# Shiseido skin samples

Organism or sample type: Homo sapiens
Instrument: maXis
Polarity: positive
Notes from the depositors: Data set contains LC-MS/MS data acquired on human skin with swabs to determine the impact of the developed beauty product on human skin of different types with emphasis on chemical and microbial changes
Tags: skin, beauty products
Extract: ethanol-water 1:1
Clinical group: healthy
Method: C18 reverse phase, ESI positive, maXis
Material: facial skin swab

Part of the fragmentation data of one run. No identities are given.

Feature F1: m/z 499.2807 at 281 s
++++, 70-100%: 103.0746
+++, 30-70%: 133.0861 / 496.2927 / 117.0914 / 147.0996
++, 10-30%: 89.0573 / 496.7849 / 497.2943 / 497.3066 / 496.8144 / 199.0915 / 177.1110 / 180.1049 / 231.1351 / 417.2430 / 101.0616 / 319.1783 / 315.1801

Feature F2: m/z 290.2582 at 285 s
++++, 70-100%: 242.2472 / 226.2505
+++, 30-70%: 255.2425 / 254.2495 / 188.0726 / 238.2627 / 237.2296 / 95.0885 / 251.9025 / 198.2108 / 272.3217 / 174.0938 / 230.0598
++, 10-30%: 230.9188 / 90.0598 / 283.2137 / 203.9081 / 243.2532

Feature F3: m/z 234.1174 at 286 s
++++, 70-100%: 228.9513 / 231.7429 / 211.0569
+++, 30-70%: 79.0509 / 223.1177 / 187.9031 / 165.0176 / 216.1489 / 124.9886 / 188.9613
++, 10-30%: 231.9916

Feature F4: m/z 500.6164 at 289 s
++++, 70-100%: 133.0854 / 89.0578
+++, 30-70%: 103.0753 / 177.1105
++, 10-30%: 196.0850 / 147.1004 / 388.7700 / 194.1208 / 212.0989 / 180.0553 / 481.7763 / 366.8400 / 327.1982 / 87.0421 / 189.0594 / 102.0639 / 188.1033 / 103.1149

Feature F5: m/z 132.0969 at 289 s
++++, 70-100%: 132.0997
+, 0-10%: 79.6712

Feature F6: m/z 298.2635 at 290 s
++++, 70-100%: 280.2627
++, 10-30%: 250.2532 / 281.2706 / 197.1917 / 279.2357 / 276.2598 / 238.2422 / 135.1170 / 260.2366
+, 0-10%: 185.0539 / 108.0802 / 262.2482 / 247.0829 / 263.1656 / 209.1484 / 248.2404 / 86.0581 / 277.1402

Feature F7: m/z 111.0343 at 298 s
++++, 70-100%: 98.5108 / 99.5304
+++, 30-70%: 89.5050 / 97.0296
++, 10-30%: 100.5331 / 90.5257 / 100.0288 / 100.1036
+, 0-10%: 100.3067 / 99.5535 / 92.7291

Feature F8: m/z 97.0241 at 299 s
++++, 70-100%: 90.2406 / 91.0749

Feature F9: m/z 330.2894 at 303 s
++++, 70-100%: 294.2770
++, 10-30%: 107.0719 / 193.9437 / 221.0256 / 313.2895 / 281.8903 / 248.2333 / 97.0978 / 131.0841 / 288.1263 / 248.8253 / 295.2819 / 312.9316 / 292.2794
+, 0-10%: 297.2696 / 275.8833

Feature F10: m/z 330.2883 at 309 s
++++, 70-100%: 294.2824
+++, 30-70%: 292.2658 / 260.0804 / 151.0686 / 244.0601 / 193.0157
++, 10-30%: 211.2033 / 249.8737 / 266.9615 / 313.2964 / 159.1126 / 277.2569 / 330.2863 / 177.1254 / 228.0913 / 307.1442 / 230.9257 / 251.1473

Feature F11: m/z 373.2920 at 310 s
++++, 70-100%: 254.2477
++, 10-30%: 255.2554 / 371.1906 / 258.9578 / 363.3837 / 289.8516 / 121.0617 / 184.1002 / 249.9418 / 275.9561 / 331.2161 / 313.2141 / 355.2151
+, 0-10%: 202.1095 / 303.0820 / 254.8714 / 243.1441 / 149.0920

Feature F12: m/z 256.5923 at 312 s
++++, 70-100%: 245.0939
+++, 30-70%: 236.0840
++, 10-30%: 135.0811 / 227.0831 / 254.0986 / 166.0553 / 128.9614 / 177.0070 / 133.1014 / 109.1017 / 204.0244 / 137.1294 / 219.0996 / 122.0342 / 135.1164 / 231.0868 / 252.9608 / 149.0501

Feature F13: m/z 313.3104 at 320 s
++++, 70-100%: 268.2623
++, 10-30%: 269.2676
+, 0-10%: 311.1231 / 127.1092 / 245.9624 / 300.9222 / 177.1665 / 230.8506 / 311.0973 / 206.1555

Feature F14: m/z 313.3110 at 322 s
++++, 70-100%: 268.2620
++, 10-30%: 269.2675
+, 0-10%: 149.0591 / 311.1253 / 215.0968 / 218.2015 / 250.8655 / 268.2262 / 95.0858 / 119.0797 / 270.2736 / 271.0703 / 257.0712

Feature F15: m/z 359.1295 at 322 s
++++, 70-100%: 341.1307
++, 10-30%: 190.9530 / 208.9618 / 342.1319 / 305.1071
+, 0-10%: 323.1200 / 117.0874 / 154.9304 / 341.0895 / 226.2100 / 136.9245 / 341.1910 / 255.1309 / 225.1592 / 172.9455 / 192.9455 / 138.9190 / 259.1382

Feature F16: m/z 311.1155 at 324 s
++++, 70-100%: 268.2639
+++, 30-70%: 157.0704
++, 10-30%: 259.0798 / 288.9082

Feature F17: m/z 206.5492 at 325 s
++++, 70-100%: 105.0325
++, 10-30%: 197.0098 / 160.9915 / 195.0500 / 178.9965
+, 0-10%: 204.0521 / 107.0373 / 186.0421 / 197.0539 / 188.9624 / 195.9401

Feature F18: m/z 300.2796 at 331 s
++++, 70-100%: 282.2802
++, 10-30%: 283.2834 / 252.2664 / 282.9320 / 215.9000
+, 0-10%: 205.0423 / 104.0712 / 97.1045 / 112.9927 / 124.1176 / 182.1250 / 286.1608 / 137.0671 / 297.8443

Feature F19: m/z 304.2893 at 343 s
++++, 70-100%: 212.2382
+++, 30-70%: 91.0517
++, 10-30%: 287.1698 / 232.2113 / 173.0062 / 267.1654 / 263.0012 / 205.0422
+, 0-10%: 284.1600 / 285.2469 / 113.0538 / 274.8456

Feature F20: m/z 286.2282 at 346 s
++++, 70-100%: 104.0696
++, 10-30%: 268.2261 / 269.2281
+, 0-10%: 183.1749 / 95.1041 / 105.0773 / 265.1555 / 263.0546 / 95.0846 / 86.0563 / 227.0585 / 179.0233 / 226.1884 / 110.1032 / 268.9457 / 121.0993 / 226.2120 / 271.9012

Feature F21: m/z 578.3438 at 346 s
++++, 70-100%: 575.8810 / 103.0743 / 575.3576 / 161.1157
+++, 30-70%: 117.0906 / 133.0876 / 576.3755 / 147.0962 / 191.1253 / 89.0581 / 205.1422
++, 10-30%: 507.3199 / 373.2209 / 401.2466 / 520.3040 / 263.1855 / 257.1380 / 387.2398

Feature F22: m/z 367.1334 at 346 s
++++, 70-100%: 261.1732 / 287.1913
+++, 30-70%: 279.1906 / 243.1704 / 269.1745 / 305.2022 / 262.1746 / 349.1314 / 308.2194 / 357.1938
++, 10-30%: 351.2714 / 307.1725 / 355.1593 / 324.3393 / 255.1635 / 277.2257 / 310.6761 / 245.2112

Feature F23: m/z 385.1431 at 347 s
++++, 70-100%: 367.1482
+++, 30-70%: 287.1902 / 305.1976
++, 10-30%: 243.1585 / 368.1506 / 261.1725
+, 0-10%: 269.1786 / 323.2111 / 225.1509 / 279.1855 / 350.1397 / 349.1366 / 367.1053 / 303.1846 / 262.1738 / 296.2898 / 288.1945 / 365.0570

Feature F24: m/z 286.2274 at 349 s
++++, 70-100%: 104.0702
++, 10-30%: 268.2236
+, 0-10%: 265.1563 / 111.1133 / 256.9613 / 105.0715 / 183.1795 / 104.1032 / 268.2937 / 284.2685 / 214.2094 / 246.9849 / 269.2268 / 236.2783 / 244.9789

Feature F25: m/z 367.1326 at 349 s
++++, 70-100%: 287.1899 / 305.1974
+++, 30-70%: 261.1779 / 243.1642 / 323.2094 / 279.1777 / 241.1396
++, 10-30%: 225.1581 / 349.1359 / 306.2081 / 329.1962 / 223.1364 / 178.1308 / 269.1807 / 328.2185 / 242.1432 / 365.2489 / 289.2239

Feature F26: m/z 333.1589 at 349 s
++++, 70-100%: 253.2133
++, 10-30%: 117.0908 / 331.1820 / 235.8738 / 331.2148
+, 0-10%: 230.9769 / 294.9044 / 160.0587 / 173.1333 / 295.2158 / 254.2193 / 123.1174 / 260.9684

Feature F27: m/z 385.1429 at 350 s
++++, 70-100%: 367.1441
+++, 30-70%: 287.1904
++, 10-30%: 349.1389 / 241.1424 / 205.0465 / 269.1779 / 261.1808 / 243.1581 / 368.7152 / 368.1482 / 223.1336 / 96.0533 / 292.0107
+, 0-10%: 344.8165 / 299.9017 / 286.1785 / 291.1576 / 285.1735

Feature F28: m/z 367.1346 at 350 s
++++, 70-100%: 287.1893
+++, 30-70%: 241.1509 / 261.1747 / 259.1631 / 243.1670 / 269.1786 / 279.1902 / 265.0901
++, 10-30%: 289.2262 / 350.1397 / 272.2360 / 122.0701 / 276.1593 / 226.1599 / 277.2088 / 189.1560 / 288.1923 / 351.1324

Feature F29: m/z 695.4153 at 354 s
++++, 70-100%: 117.0900 / 692.9579
+++, 30-70%: 133.0834 / 693.4550 / 177.1093 / 103.0723 / 332.1344 / 89.0621 / 131.1021
++, 10-30%: 301.8423 / 517.3179 / 557.5082 / 87.0424 / 397.2386 / 692.4203 / 463.7960 / 629.7553 / 363.1832

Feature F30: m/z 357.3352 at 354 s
++++, 70-100%: 296.2953
++, 10-30%: 297.2933
+, 0-10%: 298.3004 / 137.1281 / 342.2006 / 140.1149 / 90.9767 / 262.9177 / 164.0843 / 265.0953 / 294.8566 / 348.4265 / 252.8564 / 329.1978 / 247.0851 / 285.2357 / 299.3245 / 209.1541

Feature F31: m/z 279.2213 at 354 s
++++, 70-100%: 95.0844
+++, 30-70%: 243.2068 / 135.1197 / 95.1058 / 149.1542 / 223.1610 / 237.1842
++, 10-30%: 93.0678 / 209.1484 / 155.9789 / 205.0341 / 191.1432 / 81.0654 / 159.1093 / 107.0859 / 223.1790 / 123.1095 / 201.1590

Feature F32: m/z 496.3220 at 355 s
++++, 70-100%: 184.0713
+++, 30-70%: 133.0825 / 185.0746 / 399.0824 / 383.2557
++, 10-30%: 147.1091 / 353.1953 / 179.1250 / 131.1067 / 311.2009 / 261.1644 / 402.7649 / 246.9836 / 322.3853 / 378.2528 / 465.2834 / 266.1660 / 287.1125

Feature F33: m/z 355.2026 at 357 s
++++, 70-100%: 107.0693
++, 10-30%: 296.2940 / 275.2556 / 187.0242
+, 0-10%: 85.1019 / 152.0753 / 197.0716 / 355.2072 / 89.0584 / 108.0718 / 311.1884 / 247.1736 / 293.1729 / 237.1798 / 107.0929 / 228.0499 / 293.1982 / 157.0244

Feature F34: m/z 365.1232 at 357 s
++++, 70-100%: 325.2488 / 363.1953 / 117.0564
+++, 30-70%: 309.1759 / 135.0628 / 230.2204 / 363.2379 / 233.0896 / 256.8741 / 346.2568 / 347.1575 / 283.2074 / 345.2320 / 345.2575 / 293.2243
++, 10-30%: 338.2364 / 325.2797 / 325.0731

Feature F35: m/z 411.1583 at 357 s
++++, 70-100%: 331.2142 / 393.1615
+++, 30-70%: 261.1691 / 243.1620 / 305.1979
++, 10-30%: 349.2175 / 287.1917 / 313.2040 / 394.1636 / 262.1770 / 260.1589 / 332.2163 / 259.1533 / 225.1501 / 350.2332 / 323.2089 / 333.2143 / 241.1456

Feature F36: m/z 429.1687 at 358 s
++++, 70-100%: 411.1721
++, 10-30%: 331.2161 / 349.2299 / 313.2042
+, 0-10%: 412.1654 / 412.2102 / 394.1687 / 241.1481 / 243.1632 / 279.1802 / 225.1551 / 269.1815 / 393.1527 / 303.1602 / 261.1712 / 427.2803 / 259.1538 / 282.1000

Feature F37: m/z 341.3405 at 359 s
++++, 70-100%: 296.2942
+++, 30-70%: 297.2976
+, 0-10%: 281.1044 / 131.0860 / 319.1487 / 298.2943 / 239.2438 / 240.2362 / 304.9173 / 339.2545 / 153.1259 / 258.1862 / 286.8809 / 331.1831

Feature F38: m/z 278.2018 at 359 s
++++, 70-100%: 217.9349 / 269.9223 / 209.1351 / 228.8640 / 251.9102
+++, 30-70%: 264.8936 / 212.9126 / 159.1118

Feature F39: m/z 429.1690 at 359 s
++++, 70-100%: 411.1760
+++, 30-70%: 393.1595
++, 10-30%: 412.1717 / 287.1917 / 413.1559 / 418.0039 / 289.0948 / 349.2202 / 135.1125 / 347.1900 / 193.1127 / 223.1328 / 329.2028 / 395.1560 / 391.0215 / 323.3104 / 330.8728
+, 0-10%: 243.1579

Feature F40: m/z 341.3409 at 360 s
++++, 70-100%: 296.2942
++, 10-30%: 297.2980
+, 0-10%: 227.2380 / 245.2463 / 99.1156 / 282.2752 / 109.0985 / 100.1129 / 155.1437 / 167.1081 / 212.1008 / 228.2393 / 263.2770 / 339.0984 / 324.2810 / 270.9201 / 325.2156

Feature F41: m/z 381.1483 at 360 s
++++, 70-100%: 301.2027 / 261.1742
+++, 30-70%: 243.1606 / 319.2136 / 379.1850 / 241.1430
++, 10-30%: 303.2363 / 223.1346 / 333.1771 / 259.1570 / 363.2424 / 225.1511 / 344.2910 / 136.9228 / 363.1526 / 326.8467 / 358.1949 / 246.9161

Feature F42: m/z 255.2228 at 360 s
++++, 70-100%: 237.2254
+++, 30-70%: 111.0793 / 140.1163
++, 10-30%: 137.1558 / 163.1485 / 219.2103 / 179.1750 / 220.2233 / 239.0400 / 111.1151 / 193.0869
+, 0-10%: 210.9363 / 167.1499 / 163.0813

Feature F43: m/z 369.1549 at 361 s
++++, 70-100%: 142.9382
+++, 30-70%: 353.1974 / 296.3091 / 305.2041 / 196.1183 / 367.2574 / 326.9814 / 350.2802
++, 10-30%: 285.1337 / 352.3383 / 348.6951 / 148.1177 / 335.2047 / 196.0845 / 163.0013 / 329.2060 / 227.0604

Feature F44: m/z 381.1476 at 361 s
++++, 70-100%: 301.2068 / 261.1724
+++, 30-70%: 319.2162 / 279.1771 / 363.1493
++, 10-30%: 243.1576 / 233.1266 / 263.0833 / 277.1705 / 365.2409 / 303.2371 / 230.9956 / 213.0417 / 321.1969 / 241.1594 / 140.0639 / 379.2448 / 320.2135

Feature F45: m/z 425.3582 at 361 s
++++, 70-100%: 322.3091
++, 10-30%: 323.3117
+, 0-10%: 383.1578 / 322.3816 / 273.8435 / 243.1601 / 181.1176 / 178.9955 / 325.1796 / 397.1272 / 280.2101 / 205.0347 / 261.1539 / 149.1150 / 299.3512 / 400.1748 / 369.1628 / 388.7933

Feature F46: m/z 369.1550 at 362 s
++++, 70-100%: 142.9369
++, 10-30%: 314.8421 / 328.0775 / 351.2277 / 275.8979 / 367.2497 / 304.2252 / 367.1498 / 157.1017 / 365.1965 / 327.1126 / 367.2120 / 343.1786 / 312.8332 / 350.1807 / 160.9451
+, 0-10%: 353.1854

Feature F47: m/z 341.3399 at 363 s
++++, 70-100%: 296.2952
+++, 30-70%: 163.0744
++, 10-30%: 297.2959 / 105.0328
+, 0-10%: 296.2574 / 276.1459 / 312.6614 / 245.2570 / 323.2358 / 230.9234 / 267.1273 / 262.2758 / 338.8963 / 103.1190 / 331.2146 / 273.2621 / 243.2093 / 330.8219

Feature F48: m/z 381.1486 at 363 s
++++, 70-100%: 301.2062
+++, 30-70%: 283.1943 / 319.2159 / 279.1783 / 243.1665
++, 10-30%: 363.1475 / 241.0395 / 241.1387 / 261.0941 / 261.1736 / 232.1278 / 289.1664 / 318.2110 / 198.0536 / 361.2506 / 260.1551 / 312.8510 / 345.1905

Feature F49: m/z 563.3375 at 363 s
++++, 70-100%: 294.2393
++, 10-30%: 117.0910 / 561.3540 / 560.8803 / 309.2791 / 89.0588 / 295.2397 / 560.3452 / 103.0749
+, 0-10%: 131.1041 / 191.1283 / 205.1389 / 213.1117 / 161.1149 / 345.8708 / 481.3755 / 186.1166 / 539.0754

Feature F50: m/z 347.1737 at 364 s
++++, 70-100%: 267.2287
+++, 30-70%: 164.0735 / 329.2001 / 165.0830 / 290.8941
++, 10-30%: 162.9982 / 241.1575 / 95.0858 / 296.8829 / 330.8907 / 286.0308 / 177.0019 / 335.0679 / 163.0890 / 326.0521 / 268.7859 / 317.6676 / 291.2696

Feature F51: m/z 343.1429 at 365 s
++++, 70-100%: 163.0743
++, 10-30%: 341.3538 / 296.2951 / 105.0326 / 164.0779
+, 0-10%: 297.2962 / 106.0363 / 341.2680 / 341.1683 / 187.0593 / 197.0105 / 91.0635 / 233.8984 / 240.2302 / 281.0742 / 341.4070 / 95.0850 / 163.1487

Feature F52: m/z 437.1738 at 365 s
++++, 70-100%: 375.2415 / 419.1776
+++, 30-70%: 341.2658 / 287.1898 / 331.2155 / 357.2326 / 243.1635
++, 10-30%: 261.1786 / 259.1563 / 420.1802 / 223.1352 / 225.1508 / 376.2432 / 383.1608 / 332.2099 / 323.2116 / 269.1764 / 409.2051

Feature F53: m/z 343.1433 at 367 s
++++, 70-100%: 163.0749
++, 10-30%: 105.0316 / 341.3535 / 296.2954 / 164.0776
+, 0-10%: 327.1951 / 297.2897 / 99.0590 / 239.2237 / 106.0365 / 295.2263 / 241.2021 / 240.2220 / 307.1493 / 296.3617 / 325.2799 / 245.2188 / 91.0519

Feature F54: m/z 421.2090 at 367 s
++++, 70-100%: 341.2650
++, 10-30%: 342.2681 / 419.1791
+, 0-10%: 313.7012 / 343.6726 / 367.1417 / 147.0731 / 292.0176 / 167.0425 / 205.1417 / 283.0591 / 222.9959 / 341.3487 / 321.0491 / 403.2842 / 419.3380 / 263.1871 / 341.4145

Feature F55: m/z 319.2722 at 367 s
++++, 70-100%: 317.2047
+++, 30-70%: 151.0939 / 133.0817 / 194.1008
++, 10-30%: 108.0713 / 97.0254

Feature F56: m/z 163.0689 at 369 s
++++, 70-100%: 105.0308
+++, 30-70%: 143.9964

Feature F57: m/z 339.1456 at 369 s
++++, 70-100%: 296.2935
+++, 30-70%: 337.0985 / 142.9417 / 199.0582 / 317.1478 / 250.1529
++, 10-30%: 205.0803
+, 0-10%: 337.1766 / 199.8318

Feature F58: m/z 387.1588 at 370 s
++++, 70-100%: 369.1623
++, 10-30%: 208.9624 / 370.1613 / 136.9189 / 172.9474 / 190.9521
+, 0-10%: 351.1544 / 371.1549 / 192.9451 / 290.8506 / 372.1804 / 289.2068 / 126.1269 / 333.1334 / 352.1620 / 371.2100 / 369.3101 / 233.1691

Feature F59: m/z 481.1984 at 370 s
++++, 70-100%: 419.2624 / 243.1643 / 287.1887 / 331.2178 / 401.2524
+++, 30-70%: 225.1487 / 261.1702 / 133.0846 / 420.2751 / 375.2448 / 239.1505 / 259.1595 / 262.1777 / 339.1599 / 349.2259 / 129.0895 / 83.0821 / 241.2144

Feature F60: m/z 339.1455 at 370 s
++++, 70-100%: 296.2992
+++, 30-70%: 337.1053
++, 10-30%: 201.9375 / 142.9355 / 337.1880 / 310.0323 / 310.9161 / 323.2319 / 173.0967
+, 0-10%: 272.3172

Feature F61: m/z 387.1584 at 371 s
++++, 70-100%: 369.1586
++, 10-30%: 370.1652 / 333.1317 / 208.9628
+, 0-10%: 352.1477 / 149.1346 / 190.9543 / 371.4219 / 271.1567 / 136.9214 / 323.2338 / 385.2819 / 312.2012 / 327.2356 / 154.9388 / 334.1565 / 331.2130 / 271.1878

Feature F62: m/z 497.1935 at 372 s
++++, 70-100%: 293.1248
+++, 30-70%: 323.0836 / 275.1148 / 290.9682
++, 10-30%: 385.0805 / 272.9526 / 254.9495 / 210.9590 / 494.3053 / 403.0927 / 257.0995 / 236.9329 / 479.1859 / 303.1135 / 189.1476 / 133.0783 / 169.0932 / 227.2044

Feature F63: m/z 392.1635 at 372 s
++++, 70-100%: 387.1756 / 369.1601
+++, 30-70%: 371.2152 / 244.1475 / 351.1459
++, 10-30%: 267.1627 / 213.0802 / 390.2025 / 312.8367 / 183.1211 / 268.1506 / 319.1874 / 285.0971 / 190.9500 / 383.1986 / 239.1292 / 253.2137 / 283.1538

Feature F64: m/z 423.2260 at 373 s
++++, 70-100%: 198.9905
+++, 30-70%: 113.1308
++, 10-30%: 99.0077 / 180.9819 / 101.0199 / 217.0042 / 199.0594
+, 0-10%: 409.8732 / 233.1225 / 255.1036 / 286.9439 / 179.0984 / 114.1502 / 147.1138 / 99.0455 / 193.0801 / 387.8572 / 176.8826

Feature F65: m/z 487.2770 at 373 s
++++, 70-100%: 407.3348
+++, 30-70%: 408.3366
++, 10-30%: 239.1460 / 133.0867
+, 0-10%: 257.2506 / 89.0574 / 485.3302 / 87.0630 / 234.9288 / 407.4138 / 177.1149 / 467.1978 / 285.1436 / 97.0626 / 224.9573 / 248.9073 / 227.2044 / 240.1570

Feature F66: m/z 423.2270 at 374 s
++++, 70-100%: 198.9895
++, 10-30%: 180.9810 / 113.1308
+, 0-10%: 199.9890 / 231.1546 / 135.0302 / 421.3487 / 310.9625 / 85.1025 / 216.9950 / 343.2746 / 114.1340 / 268.8967 / 402.8273 / 87.0403 / 250.8979 / 240.9204 / 372.8482

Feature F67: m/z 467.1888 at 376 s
++++, 70-100%: 355.0780 / 198.9633 / 117.0908
+++, 30-70%: 311.0889 / 353.4289 / 167.1398 / 200.9524 / 374.1950 / 422.1789 / 367.4157 / 464.9240 / 163.0288 / 287.1173 / 457.8270 / 132.1053 / 256.1535 / 465.2887 / 168.0968

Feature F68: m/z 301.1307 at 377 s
++++, 70-100%: 285.2375 / 145.0519 / 264.9002 / 194.1613 / 282.9119
+++, 30-70%: 183.1721 / 193.1890 / 293.1627 / 239.2954
++, 10-30%: 267.1901 / 275.1416 / 165.1212 / 158.8258

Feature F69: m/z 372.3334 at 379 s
++++, 70-100%: 283.2606
++, 10-30%: 284.2659 / 330.0219 / 343.0554 / 285.2651
+, 0-10%: 109.0991 / 331.1718 / 319.3032 / 355.1947 / 243.0897 / 344.1828 / 339.1477 / 299.8685 / 325.2043 / 335.1839 / 331.2069 / 237.2830 / 354.9037

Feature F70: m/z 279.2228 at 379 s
++++, 70-100%: 153.0911 / 269.9257 / 149.0225 / 262.2251
+++, 30-70%: 167.1014 / 101.0662 / 107.0834 / 135.0826 / 153.1333 / 209.0659 / 181.1209 / 219.2121 / 168.1061 / 236.9989 / 123.1148 / 221.1082 / 244.2163 / 277.2388

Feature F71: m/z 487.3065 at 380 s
++++, 70-100%: 133.1008 / 414.7627 / 316.8271 / 313.2727 / 311.7749 / 149.1276 / 251.0729 / 383.1699 / 256.2302 / 393.2020 / 209.1594 / 450.8207 / 402.9815
+++, 30-70%: 458.8423 / 451.0343 / 322.3752 / 117.0938 / 446.8544

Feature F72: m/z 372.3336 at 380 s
++++, 70-100%: 283.2630
++, 10-30%: 295.1482 / 316.8332 / 232.1207 / 175.0292 / 239.2270 / 355.2875 / 280.8581 / 261.1439 / 268.2664 / 355.2191 / 311.3058 / 356.2062
+, 0-10%: 284.2702 / 336.9063 / 353.8906 / 282.9268 / 283.3374

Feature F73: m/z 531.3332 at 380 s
++++, 70-100%: 529.3146 / 529.3461
+++, 30-70%: 257.1418 / 245.1180 / 307.1966 / 90.0642 / 451.3742 / 328.9184
++, 10-30%: 463.1756 / 89.0798 / 529.6520 / 300.0336 / 455.8398 / 160.0538 / 435.2304 / 221.1400 / 509.7803 / 145.1246

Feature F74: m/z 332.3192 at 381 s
++++, 70-100%: 240.2665
+++, 30-70%: 91.0574 / 239.1409 / 276.8862
++, 10-30%: 241.2715 / 231.0872 / 295.2649 / 223.0629 / 255.2288 / 193.0313 / 269.2530 / 273.2284 / 224.2038 / 306.7449
+, 0-10%: 166.8431 / 278.2381 / 242.7394
